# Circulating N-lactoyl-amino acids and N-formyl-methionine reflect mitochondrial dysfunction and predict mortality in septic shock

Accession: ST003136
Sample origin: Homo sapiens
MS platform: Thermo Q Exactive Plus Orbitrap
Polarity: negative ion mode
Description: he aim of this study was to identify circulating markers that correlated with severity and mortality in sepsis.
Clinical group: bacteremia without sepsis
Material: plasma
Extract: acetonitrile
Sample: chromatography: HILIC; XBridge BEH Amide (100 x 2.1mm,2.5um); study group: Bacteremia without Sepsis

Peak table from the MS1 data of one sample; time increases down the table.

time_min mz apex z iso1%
5.57 156.962 2.0e5 - -
5.57 211.075 1.9e5 - -
5.57 222.048 1.4e5 - -
5.57 265.043 9.5e4 - -
5.57 159.029 8.1e4 - -
5.59 179.038 6.8e5 - -
5.59 116.978 2.2e5 - -
5.59 229.085 1.6e5 - -
5.59 265.075 1.4e5 - -
5.59 273.129 1.0e5 - -
5.59 394.859 9.7e4 - -
5.59 244.059 9.5e4 - -
5.59 270.120 8.6e4 - -
5.59 97.965 8.6e4 - -
5.59 448.847 8.0e4 - -
5.61 155.046 4.4e5 - -
5.61 156.923 4.1e5 - -
5.61 252.892 3.9e5 - -
5.61 199.109 3.2e5 - -
5.61 211.028 3.1e5 - -
5.61 271.070 1.9e5 - -
5.61 350.869 1.8e5 - -
5.61 214.023 1.7e5 - -
5.61 196.926 1.6e5 - -
5.61 211.082 1.6e5 - -
5.61 145.062 1.1e5 - -
5.61 296.882 1.1e5 - -
5.61 102.064 8.9e4 - -
5.61 154.062 8.5e4 - -
5.61 254.891 6.4e4 - -
5.61 293.176 5.4e4 - -
5.61 164.071 4.9e4 - -
5.63 191.056 5.4e5 - -
5.63 248.065 4.3e5 - -
5.63 150.023 4.3e5 - -
5.63 245.054 4.0e5 - -
5.63 193.035 3.8e5 - -
5.63 116.960 3.4e5 - -
5.63 116.046 2.4e5 - -
5.63 160.949 2.1e5 - -
5.63 95.986 1.1e5 - -
5.63 157.062 6.7e4 - -
5.63 72.970 6.4e4 - -
5.65 117.019 1.0e6 - -
5.65 131.035 9.0e5 - -
5.65 218.007 7.7e5 - -
5.65 199.001 6.2e5 - -
5.65 221.067 6.2e5 - -
5.65 105.019 6.0e5 - -
5.65 174.017 5.3e5 - -
5.65 212.160 5.1e5 - -
5.65 327.152 4.7e5 - -
5.65 91.030 2.2e5 - -
5.65 197.055 1.4e5 - -
5.65 103.004 1.3e5 - -
5.65 95.025 1.1e5 - -
5.65 328.126 7.5e4 - -
5.65 132.030 6.3e4 - -
5.67 149.045 8.8e5 - -
5.67 156.007 7.5e5 - -
5.67 203.104 5.2e5 - -
5.67 318.096 4.9e5 - -
5.67 106.041 6.7e4 - -
5.67 112.040 6.3e4 - -
5.67 102.020 5.2e4 - -
5.69 94.981 6.5e5 - -
5.69 336.971 6.0e5 - -
5.71 141.035 1.1e6 - -
5.71 278.986 8.5e5 - -
5.71 196.983 6.3e5 - -
5.71 508.964 6.0e5 - -
5.71 263.097 5.6e5 - -
5.71 248.999 5.0e5 - -
5.71 426.961 3.3e5 - -
5.71 132.067 2.7e5 - -
5.71 385.135 1.9e5 - -
5.73 442.992 1.0e6 - -
5.73 209.054 9.0e5 - -
5.73 487.001 5.2e5 - -
5.73 223.005 3.6e5 - -
5.73 501.066 3.5e5 - -
5.73 651.010 2.4e5 - -
5.75 223.029 9.1e5 - -
5.75 171.027 3.6e5 - -
5.75 918.980 1.9e5 - -
5.77 650.053 1.1e6 - -
5.77 648.046 1.0e6 - -
5.77 209.004 9.1e5 - -
5.77 730.049 7.0e5 - -
5.77 732.055 5.5e5 - -
5.77 141.934 4.0e5 - -
5.77 252.046 3.8e5 - -
5.77 140.108 3.5e5 - -
5.77 836.975 2.7e5 - -
5.77 223.129 2.6e5 - -
5.77 70.339 2.4e5 - -
5.77 196.020 2.4e5 - -
5.77 280.978 2.3e5 - -
5.77 124.998 1.8e5 - -
5.79 387.000 1.1e6 - -
5.79 455.014 9.0e5 - -
5.79 768.021 7.8e5 - -
5.79 537.016 6.4e5 - -
5.79 387.060 3.7e5 - -
5.79 821.503 2.6e5 - -
5.79 304.963 2.1e5 - -
5.79 88.563 1.6e5 - -
5.79 73.002 1.5e5 - -
5.81 116.972 7.4e5 - -
5.81 862.003 5.5e5 - -
5.81 850.023 5.2e5 - -
5.81 686.017 4.3e5 - -
5.81 79.451 4.1e5 - -
5.81 619.020 3.2e5 - -
5.81 97.027 2.8e5 - -
5.81 780.503 2.7e5 - -
5.81 932.024 2.5e5 - -
5.81 903.506 2.3e5 - -
5.81 645.017 1.9e5 - -
5.81 636.044 1.7e5 - -
5.82 985.008 9.4e5 1 27
5.82 70.340 8.3e5 - -
5.82 779.999 8.3e5 - -
5.82 822.005 7.3e5 1 28
5.82 106.986 5.1e5 - -
5.82 616.497 4.1e5 - -
5.82 289.011 2.6e5 - -
5.82 973.028 2.5e5 - -
5.82 792.483 2.3e5 - -
5.82 797.541 1.9e5 - -
5.84 140.993 9.9e5 - -
5.84 387.006 7.2e5 - -
5.84 717.043 7.0e5 - -
5.84 809.021 6.7e5 - -
5.84 750.980 6.4e5 - -
5.84 709.978 6.3e5 - -
5.84 727.019 5.6e5 2 61
5.84 698.500 5.0e5 - -
5.84 76.257 4.7e5 - -
5.84 891.024 4.6e5 - -
5.84 367.105 4.2e5 - -
5.84 222.909 3.8e5 - -
5.84 575.495 3.6e5 - -
5.84 469.001 3.4e5 - -
5.84 386.771 2.7e5 - -
5.84 768.523 2.6e5 - -
5.84 128.005 2.5e5 - -
5.84 962.050 2.4e5 - -
5.84 833.485 2.3e5 - -
5.84 914.985 1.9e5 - -
5.84 117.259 1.6e5 - -
5.84 874.486 1.5e5 - -
5.84 70.451 1.5e5 - -
5.86 141.006 9.0e5 - -
5.86 657.499 6.0e5 - -
5.86 390.034 4.7e5 - -
5.86 565.136 4.2e5 - -
5.86 305.198 3.9e5 - -
5.86 223.038 3.3e5 - -
5.86 223.132 3.3e5 - -
5.86 553.013 3.2e5 - -
5.86 126.006 3.1e5 - -
5.86 897.507 3.0e5 - -
5.86 174.037 2.7e5 - -
5.86 809.523 2.3e5 - -
5.86 387.284 2.3e5 - -
5.86 691.193 1.8e5 - -
5.86 82.114 1.6e5 - -
5.88 117.019 3.5e5 - -
5.88 944.005 2.4e5 - -
5.88 345.026 2.3e5 - -
5.90 210.050 1.0e6 - -
5.90 801.086 1.0e6 - -
5.90 661.041 5.7e5 - -
5.90 883.089 5.2e5 - -
5.90 579.038 4.0e5 - -
5.90 907.050 4.0e5 - -
5.90 109.041 3.1e5 - -
5.90 118.969 2.9e5 - -
5.92 495.056 1.1e6 - -
5.92 128.035 9.9e5 - -
5.92 395.116 7.0e5 - -
5.92 577.059 6.5e5 - -
5.92 743.045 4.8e5 - -
5.92 146.059 3.8e5 - -
5.92 700.021 3.0e5 - -
5.92 673.028 1.8e5 - -
5.94 141.041 7.5e5 - -
5.94 340.051 7.3e5 - -
5.94 400.071 6.7e5 - -
5.94 422.054 6.5e5 - -
5.94 920.546 2.5e5 - -
5.94 511.026 2.5e5 - -
5.94 226.027 1.9e5 - -
5.96 258.047 1.0e6 - -
5.96 176.044 5.4e5 - -
5.96 564.078 3.4e5 - -
5.96 98.025 2.1e5 - -
5.96 275.097 1.9e5 - -
5.98 514.051 9.9e5 - -
5.98 599.064 6.3e5 - -
5.98 596.054 4.7e5 - -
5.98 211.030 2.8e5 - -
5.98 290.023 2.6e5 - -
5.98 884.956 2.3e5 - -
5.98 280.979 2.2e5 - -
5.98 72.009 1.6e5 - -
6.00 239.077 1.1e6 - -
6.00 517.061 7.6e5 - -
6.00 541.061 5.4e5 - -
6.00 208.020 3.0e5 - -
6.00 126.017 2.1e5 - -
6.00 96.009 1.9e5 - -
6.02 459.058 8.0e5 - -
6.02 113.036 6.3e5 - -
6.02 114.020 4.2e5 - -
6.02 235.031 3.2e5 - -
6.02 153.028 2.2e5 - -
6.02 481.040 2.1e5 - -
6.02 304.995 2.0e5 - -
6.02 95.025 1.3e5 - -
6.05 237.049 8.7e5 - -
6.05 193.035 8.2e5 - -
6.05 275.038 4.5e5 - -
6.05 587.475 2.1e5 - -
6.05 222.983 1.5e5 - -
6.07 141.031 6.8e5 - -
6.07 91.030 1.9e5 - -
6.07 118.041 1.4e5 - -
6.09 146.046 1.1e6 - -
6.09 578.093 7.3e5 - -
6.09 660.096 3.6e5 - -
6.09 124.006 2.2e5 - -
6.11 584.104 6.8e5 - -
6.11 278.073 4.9e5 - -
6.11 666.108 4.1e5 - -
6.11 290.073 3.3e5 - -
6.11 742.099 2.8e5 - -
6.11 329.988 1.7e5 - -
6.13 142.996 9.4e5 - -
6.13 182.013 9.4e5 - -
6.13 778.992 6.7e5 - -
6.13 308.031 5.3e5 - -
6.13 545.972 3.4e5 - -
6.13 141.935 3.3e5 - -
6.13 505.115 3.3e5 - -
6.13 961.548 2.9e5 2 123
6.13 756.039 2.6e5 - -
6.13 587.118 2.2e5 - -
6.13 305.083 2.2e5 - -
6.13 815.943 1.6e5 - -
6.15 791.981 9.7e5 - -
6.15 780.000 8.2e5 - -
6.15 144.025 4.3e5 - -
6.15 553.988 4.1e5 - -
6.15 721.959 4.0e5 - -
6.15 803.961 3.9e5 - -
6.15 305.199 3.6e5 - -
6.15 343.124 3.6e5 - -
6.15 821.503 3.4e5 - -
6.15 729.975 3.4e5 - -
6.15 833.484 3.2e5 - -
6.15 429.023 2.6e5 - -
6.15 639.956 2.6e5 - -
6.15 162.049 2.5e5 - -
6.15 387.279 2.1e5 - -
6.15 263.020 1.8e5 - -
6.15 856.944 1.6e5 - -
6.17 961.047 1.1e6 1 34
6.17 387.047 1.0e6 - -
6.17 696.989 9.7e5 - -
6.17 762.961 9.1e5 - -
6.17 141.042 7.3e5 - -
6.17 832.983 6.5e5 - -
6.17 534.016 5.5e5 - -
6.17 850.023 5.1e5 2 69
6.17 669.479 4.7e5 - -
6.17 891.024 4.6e5 - -
6.17 155.033 4.4e5 - -
6.17 860.994 4.0e5 - -
6.17 838.042 4.0e5 - -
6.17 79.451 3.8e5 - -
6.17 113.993 3.3e5 - -
6.17 565.136 2.9e5 - -
6.17 73.002 2.7e5 - -
6.17 802.953 2.1e5 - -
6.17 243.048 1.9e5 - -
6.17 967.965 1.7e5 - -
6.19 627.975 1.1e6 2 42
6.19 452.014 1.1e6 - -
6.19 614.986 1.0e6 - -
6.19 844.963 9.2e5 - -
6.19 926.967 9.1e5 - -
6.19 70.340 8.6e5 - -
6.19 594.989 7.1e5 - -
6.19 533.992 7.0e5 - -
6.19 698.500 6.8e5 - -
6.19 468.995 6.0e5 - -
6.19 469.057 5.2e5 - -
6.19 710.480 4.6e5 - -
6.19 920.045 4.3e5 - -
6.19 305.051 4.1e5 - -
6.19 673.028 3.4e5 - -
6.19 616.019 3.1e5 - -
6.19 96.759 3.1e5 - -
6.19 932.026 3.0e5 - -
6.19 688.973 3.0e5 - -
6.19 645.015 2.9e5 - -
6.19 73.002 2.5e5 - -
6.19 292.011 2.2e5 - -
6.19 886.465 2.1e5 - -
6.19 124.998 1.7e5 - -
6.19 70.451 1.6e5 - -
6.19 88.563 1.6e5 - -
6.21 798.045 9.2e5 - -
6.21 727.019 7.6e5 2 47
6.21 862.002 6.7e5 - -
6.21 780.503 4.5e5 - -
6.21 575.495 4.0e5 - -
6.21 303.070 3.0e5 - -
6.21 386.769 2.9e5 - -
6.23 768.020 7.8e5 - -
6.23 127.997 7.3e5 - -
6.23 739.501 6.7e5 2 135
6.23 686.017 5.5e5 - -
6.23 657.499 5.2e5 - -
6.23 873.984 4.7e5 - -
6.23 914.986 3.9e5 2 59
6.23 606.970 3.6e5 - -
6.23 97.027 3.6e5 - -
6.23 903.506 3.1e5 2 166
6.23 768.521 2.6e5 - -
6.23 691.193 1.7e5 - -
6.23 117.259 1.5e5 - -
6.25 532.983 8.4e5 - -
6.25 680.957 7.9e5 - -
6.25 586.974 7.7e5 - -
6.25 221.067 3.8e5 - -
6.25 885.964 3.6e5 - -
6.25 647.972 3.5e5 - -
6.25 140.897 2.4e5 - -
6.25 927.970 2.3e5 - -
6.26 450.980 6.6e5 - -
6.26 279.092 5.7e5 - -
6.26 413.170 4.6e5 - -
6.26 81.991 3.1e5 - -
6.26 183.014 3.0e5 - -
6.26 108.007 2.2e5 - -
6.28 204.970 8.8e5 - -
6.28 368.976 8.0e5 - -
6.28 286.974 7.2e5 - -
6.28 119.017 6.8e5 - -
6.28 164.978 3.9e5 - -
6.28 598.955 3.6e5 - -
6.28 516.951 2.0e5 - -
6.28 278.986 1.4e5 - -
6.30 165.040 1.1e6 - -
6.30 107.045 1.0e6 - -
6.30 104.036 1.0e6 - -
6.30 83.025 1.0e6 - -
6.30 348.141 7.9e5 - -
6.30 193.035 6.4e5 - -
6.30 215.033 6.3e5 - -
6.30 118.051 6.1e5 - -
6.30 347.003 3.3e5 - -
6.30 84.009 2.0e5 - -
6.30 125.024 1.8e5 - -
6.30 155.059 1.6e5 - -
6.30 110.072 7.1e4 - -
6.30 106.059 6.1e4 - -
6.32 129.019 1.0e6 - -
6.32 101.025 1.0e6 1 7
6.32 131.083 9.8e5 - -
6.32 581.044 6.5e5 1 35
6.32 87.009 6.2e5 - -
6.32 143.035 4.0e5 - -
6.32 377.086 3.9e5 - -
6.32 515.098 3.5e5 - -
6.32 149.045 3.2e5 - -
6.32 113.024 3.1e5 - -
6.32 97.030 3.0e5 - -
6.32 71.014 2.5e5 - -
6.32 91.030 2.4e5 - -
6.32 131.035 2.1e5 - -
6.32 457.031 2.1e5 1 28
6.32 528.194 2.1e5 - -
6.32 99.009 1.9e5 - -
6.32 127.051 1.5e5 - -
6.32 83.014 1.4e5 - -
6.32 663.047 1.4e5 - -
6.32 379.082 1.4e5 - -
6.32 348.998 1.2e5 - -
6.32 621.036 1.2e5 - -
6.32 215.140 1.0e5 - -
6.32 177.040 1.0e5 - -
6.32 357.029 8.8e4 - -
6.32 72.009 8.6e4 - -
6.32 227.005 7.4e4 - -
6.32 196.070 6.4e4 - -
6.32 238.093 6.0e4 - -
